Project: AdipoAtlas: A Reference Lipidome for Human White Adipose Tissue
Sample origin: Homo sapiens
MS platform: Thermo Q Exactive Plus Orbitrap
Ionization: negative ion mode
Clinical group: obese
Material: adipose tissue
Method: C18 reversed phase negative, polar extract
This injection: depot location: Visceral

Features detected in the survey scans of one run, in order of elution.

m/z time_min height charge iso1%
670.327 10.02 4.4e4 1 39
100.933 10.03 5.8e5 - -
594.396 10.03 6.7e4 1 44
657.141 10.03 5.8e4 1 24
437.240 10.04 1.1e5 1 23
355.158 10.04 5.5e4 - -
100.905 10.05 1.9e5 - -
255.233 10.08 4.7e5 1 18
313.078 10.09 5.1e4 - -
115.921 10.10 9.0e5 - -
594.329 10.10 8.4e4 - -
532.421 10.10 5.7e4 1 23
602.373 10.11 6.4e5 1 40
556.383 10.11 3.8e5 - -
156.981 10.11 9.7e4 - -
178.949 10.11 9.1e4 - -
488.370 10.11 6.7e4 - -
558.359 10.11 6.6e4 - -
909.745 10.11 4.4e4 1 49
620.411 10.11 4.0e4 1 45
683.156 10.11 7.6e4 - -
157.087 10.11 4.8e4 - -
525.312 10.13 5.3e4 1 39
180.912 10.13 3.7e4 - -
893.773 10.14 1.5e5 1 63
101.934 10.14 1.3e5 - -
557.386 10.14 1.2e5 - -
122.101 10.14 7.5e4 - -
489.417 10.14 4.8e4 - -
485.395 10.14 4.1e4 - -
165.019 10.14 4.1e4 - -
481.367 10.15 7.7e5 1 14
443.393 10.15 6.1e5 1 15
429.179 10.15 5.3e4 - -
161.935 10.15 4.4e4 - -
547.181 10.16 1.8e5 - -
138.860 10.16 1.2e5 - -
724.646 10.16 1.1e5 - -
553.198 10.16 7.2e4 - -
160.974 10.16 5.3e4 - -
647.457 10.16 4.2e4 - -
408.320 10.16 4.1e4 - -
488.043 10.16 3.7e4 - -
783.431 10.16 3.7e4 - -
488.377 10.17 1.9e5 1 27
615.168 10.17 1.2e5 - -
463.216 10.17 1.2e5 - -
102.902 10.17 1.1e5 - -
164.947 10.17 9.3e4 - -
187.942 10.17 8.8e4 - -
389.176 10.17 7.3e4 - -
938.698 10.17 4.8e4 - -
630.327 10.17 3.7e4 1 38
128.959 10.17 3.6e4 - -
116.928 10.18 5.2e5 - -
160.935 10.18 3.0e5 - -
159.975 10.18 2.0e5 1 11
231.931 10.18 2.0e5 - -
540.357 10.18 6.9e4 - -
204.124 10.18 6.7e4 - -
131.035 10.18 5.7e4 - -
587.312 10.18 5.2e4 - -
102.932 10.18 4.1e4 - -
265.148 10.18 3.8e4 - -
115.921 10.18 1.0e6 - -
100.933 10.18 8.6e5 - -
468.386 10.18 4.4e5 1 28
479.194 10.18 2.6e5 - -
488.381 10.18 1.8e5 1 28
504.363 10.18 1.3e5 1 49
293.176 10.18 8.8e4 - -
400.147 10.18 8.6e4 - -
283.255 10.18 8.5e4 - -
647.430 10.18 7.0e4 1 31
560.326 10.18 5.3e4 - -
379.147 10.18 4.6e4 - -
503.367 10.18 4.3e4 - -
689.173 10.18 4.3e4 - -
395.229 10.19 1.4e5 - -
467.390 10.19 1.0e5 - -
725.649 10.19 6.8e4 - -
485.211 10.19 6.7e4 - -
536.373 10.19 6.6e4 1 40
621.185 10.19 6.6e4 - -
468.182 10.19 5.4e4 1 35
299.259 10.19 4.5e4 - -
117.919 10.19 4.2e4 - -
541.307 10.19 3.9e4 - -
464.218 10.19 3.8e4 - -
328.257 10.19 3.7e4 - -
117.019 10.20 8.1e4 - -
411.206 10.21 3.1e5 1 33
548.185 10.21 4.6e4 - -
327.254 10.22 1.5e5 - -
417.223 10.22 1.4e5 1 29
646.427 10.22 1.1e5 - -
531.382 10.22 5.7e4 - -
226.918 10.22 4.8e4 - -
616.172 10.22 4.1e4 - -
851.418 10.22 4.0e4 - -
